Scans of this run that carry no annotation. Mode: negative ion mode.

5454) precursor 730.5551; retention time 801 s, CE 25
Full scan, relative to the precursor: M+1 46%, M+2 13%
78.9175 11
80.9154 100
181.9967 2
390.0209 2
515.1865 3
515.2739 2
695.6907 3

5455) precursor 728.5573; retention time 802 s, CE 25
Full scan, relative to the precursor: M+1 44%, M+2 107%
78.9174 100
80.9149 4
97.4780 13
227.1563 2
230.6218 2

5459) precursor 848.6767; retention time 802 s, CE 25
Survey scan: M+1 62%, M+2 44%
213.7527 14
382.8665 14
650.6473 17
717.0883 14
812.6988 24
848.6765 100

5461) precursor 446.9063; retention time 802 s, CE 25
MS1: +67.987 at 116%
97.4769 13
174.9555 100
242.9429 38
373.8967 10

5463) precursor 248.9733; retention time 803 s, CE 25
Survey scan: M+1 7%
112.9844 2
248.9732 100

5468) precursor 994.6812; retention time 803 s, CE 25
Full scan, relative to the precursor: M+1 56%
112.9844 100
119.8841 4
180.9719 7
248.1927 4
492.2694 4
525.7199 6
940.0278 4
944.9017 4

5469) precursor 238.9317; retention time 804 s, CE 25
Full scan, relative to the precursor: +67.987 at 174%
102.9555 100
112.9840 7
195.1392 7

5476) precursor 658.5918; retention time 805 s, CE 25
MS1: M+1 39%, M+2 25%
110.9326 85
115.9148 88
119.1186 100
253.3044 94
503.3820 92

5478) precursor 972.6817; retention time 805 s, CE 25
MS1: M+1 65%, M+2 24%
100.9323 38
115.9195 100
158.9746 85
168.8710 3
252.1710 3
275.1385 3
376.7377 3
414.9536 4
543.6409 4
673.2518 4
847.4763 4
892.4525 4

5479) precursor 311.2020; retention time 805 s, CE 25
86.0932 4
146.9606 10
149.0964 16
149.1073 4
174.9552 100
311.1993 91

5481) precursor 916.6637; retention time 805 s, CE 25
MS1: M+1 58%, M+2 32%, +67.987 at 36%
93.2431 6
96.3905 6
97.4755 17
97.4820 13
102.9555 100
114.7368 6
131.5590 6
141.2999 6
141.8688 6
150.6280 6
328.6816 7

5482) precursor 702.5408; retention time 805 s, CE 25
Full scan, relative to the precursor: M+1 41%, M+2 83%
78.9174 100
254.9433 6
330.7966 6
353.8230 5
400.3088 5
404.2527 6
422.7612 6
436.0767 6

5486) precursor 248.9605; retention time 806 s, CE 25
112.9844 100

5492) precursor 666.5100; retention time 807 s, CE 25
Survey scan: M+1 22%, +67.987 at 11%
78.9570 25
152.9951 35
241.2169 100
288.2925 37
377.2097 49
421.1252 12
425.0052 13
496.9078 17
541.8141 13

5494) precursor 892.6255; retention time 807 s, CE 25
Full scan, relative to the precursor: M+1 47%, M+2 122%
78.9175 100
112.9841 7
227.1018 8
438.2252 7
581.0340 17
581.1138 9
610.1488 9
617.8580 7

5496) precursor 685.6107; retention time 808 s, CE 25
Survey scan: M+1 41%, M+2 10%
82.4202 25
97.4785 100
101.3785 28
107.9682 27
158.0580 32
197.6172 30
315.5520 31
579.2922 35

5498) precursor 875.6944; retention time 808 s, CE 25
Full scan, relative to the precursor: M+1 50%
158.9473 76
176.9992 79
433.7697 100
601.9210 78
669.2181 97

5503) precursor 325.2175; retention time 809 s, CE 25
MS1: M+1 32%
186.8944 10
276.6993 10
325.2173 100

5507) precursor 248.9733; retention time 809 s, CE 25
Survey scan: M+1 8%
112.9844 2
248.9732 100

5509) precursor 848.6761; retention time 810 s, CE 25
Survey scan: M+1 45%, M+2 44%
124.9081 40
191.0188 37
221.2231 35
261.1998 34
395.6820 38
540.8948 40
612.6606 42
750.9838 46
848.6727 100

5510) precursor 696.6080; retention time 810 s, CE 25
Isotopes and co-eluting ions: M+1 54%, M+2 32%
97.4768 100
224.1037 59
235.9359 47
285.9230 54

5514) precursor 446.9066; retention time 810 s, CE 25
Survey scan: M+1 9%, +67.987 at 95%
90.8314 7
97.4768 31
138.7194 8
151.7084 8
174.9556 100
180.3218 7
242.9429 28
301.1420 8

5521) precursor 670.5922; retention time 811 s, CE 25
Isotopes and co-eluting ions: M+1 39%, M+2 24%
96.3276 22
97.4790 100
160.3532 23
237.5360 24

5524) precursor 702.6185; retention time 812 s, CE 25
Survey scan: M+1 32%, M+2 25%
102.9566 100
160.8513 91
254.2825 92
634.8226 96

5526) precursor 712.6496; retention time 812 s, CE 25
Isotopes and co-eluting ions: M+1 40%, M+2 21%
83.8698 17
232.8932 18
273.0450 22
431.3956 23
666.6415 100

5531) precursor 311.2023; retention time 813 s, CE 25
149.0961 18
174.9553 99
242.9423 7
293.2132 8
311.1981 100

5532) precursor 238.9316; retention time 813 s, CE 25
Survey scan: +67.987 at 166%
87.9441 4
102.9556 100
195.1393 9

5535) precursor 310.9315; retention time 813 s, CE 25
146.9604 10
149.0966 15
174.9555 100

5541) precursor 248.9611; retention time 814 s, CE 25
112.9844 100

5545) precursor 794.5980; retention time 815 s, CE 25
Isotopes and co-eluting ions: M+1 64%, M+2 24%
77.9296 14
100.9318 41
115.9194 100
158.9751 96
159.8171 16

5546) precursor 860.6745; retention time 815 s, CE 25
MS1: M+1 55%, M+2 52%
79.6916 32
84.2374 36
97.4741 52
97.4799 100
98.7519 36
112.9843 52
194.7303 35
194.7479 34
248.9604 61
259.6247 39
860.6682 58

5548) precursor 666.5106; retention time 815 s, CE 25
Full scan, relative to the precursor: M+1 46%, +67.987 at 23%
78.9570 24
94.0182 13
124.8508 14
151.9733 13
152.9948 44
241.2171 100
288.2932 25
377.2105 47
445.8387 16
454.0818 14
506.4075 16
540.3238 16
666.5130 32

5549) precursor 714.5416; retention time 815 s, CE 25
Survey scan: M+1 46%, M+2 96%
78.9167 100
102.9555 18
112.9834 8
238.9318 18
248.9586 7
306.9198 12
344.1281 7
554.1382 8
580.9823 26
647.6310 8

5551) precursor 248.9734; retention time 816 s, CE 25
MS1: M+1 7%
112.9844 2
248.9732 100

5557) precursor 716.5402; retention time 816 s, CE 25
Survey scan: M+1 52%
80.9154 100
84.0826 16
104.9523 20
126.0579 15
557.2308 19
669.0817 18

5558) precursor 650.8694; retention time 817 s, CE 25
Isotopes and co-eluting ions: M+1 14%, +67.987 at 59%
174.9564 83
208.9424 16
242.9440 100
310.9323 22
378.9199 19

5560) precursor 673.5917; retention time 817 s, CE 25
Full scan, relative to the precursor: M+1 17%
423.2671 28
580.9609 100
581.0438 42
630.5332 28

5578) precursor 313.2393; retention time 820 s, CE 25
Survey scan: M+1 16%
75.0066 81
113.0967 24
185.0623 25
255.2330 35
269.2115 43
313.2380 100

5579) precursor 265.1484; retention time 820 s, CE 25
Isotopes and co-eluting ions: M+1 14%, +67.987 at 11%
204.8106 7
219.8448 20
265.1478 100

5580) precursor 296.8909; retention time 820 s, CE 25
92.9266 100
97.4768 19
99.6783 13
102.9555 73
108.3600 10
116.6235 11
157.5125 11

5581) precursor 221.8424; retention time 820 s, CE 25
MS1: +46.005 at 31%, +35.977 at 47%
80.0864 5
161.8936 8
162.8387 16
221.8423 100

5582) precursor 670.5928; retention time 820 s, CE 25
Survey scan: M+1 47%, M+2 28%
97.4770 46
224.2389 22
548.7348 25
580.9724 100

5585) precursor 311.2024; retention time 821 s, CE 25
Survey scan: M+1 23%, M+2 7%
146.9597 7
149.0965 23
174.9553 86
298.2696 6
311.1989 100

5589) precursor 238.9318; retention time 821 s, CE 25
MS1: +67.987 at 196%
102.9555 100
112.9846 9
124.8981 4
158.8074 5
176.1809 4
195.1389 8

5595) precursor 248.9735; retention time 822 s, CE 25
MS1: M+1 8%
112.9843 2
248.9732 100

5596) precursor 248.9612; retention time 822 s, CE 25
112.9844 100

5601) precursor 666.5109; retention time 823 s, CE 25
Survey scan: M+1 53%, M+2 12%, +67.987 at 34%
78.9572 18
152.9953 49
179.9718 12
241.2171 100
288.2931 24
377.2108 47
493.2427 12
666.5056 31

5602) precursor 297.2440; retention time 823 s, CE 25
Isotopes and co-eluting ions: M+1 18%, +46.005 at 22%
78.0922 10
92.9260 45
95.9003 9
102.9551 25
192.1119 10
279.8540 11
297.2421 100

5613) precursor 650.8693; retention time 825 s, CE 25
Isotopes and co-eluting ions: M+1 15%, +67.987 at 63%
93.0204 17
174.9551 100
194.8273 17
242.9426 97
310.9297 25
328.7474 18
400.1562 18

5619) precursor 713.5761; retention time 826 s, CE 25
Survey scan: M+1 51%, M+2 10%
76.0926 40
120.9762 36
179.9079 39
217.9269 43
283.2654 100
333.3630 41

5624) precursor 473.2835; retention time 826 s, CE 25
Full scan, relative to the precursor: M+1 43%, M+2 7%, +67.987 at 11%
93.9729 8
99.0046 7
160.1414 8
208.1168 9
318.8730 7
473.2839 100

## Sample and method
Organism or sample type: Homo sapiens
Acquired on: Thermo Q Exactive Orbitrap
Sample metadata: blank or medium control
Study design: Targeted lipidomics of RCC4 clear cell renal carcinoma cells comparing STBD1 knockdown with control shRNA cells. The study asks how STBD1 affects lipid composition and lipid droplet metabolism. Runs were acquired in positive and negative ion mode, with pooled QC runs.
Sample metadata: medium: DMEM with 10% fetal bovine serum; strain: RCC4; material: renal cancer cells; method: negative ion mode; extract: methanol-chloroform lipid extraction; genotype: control shRNA (shNC)
Title: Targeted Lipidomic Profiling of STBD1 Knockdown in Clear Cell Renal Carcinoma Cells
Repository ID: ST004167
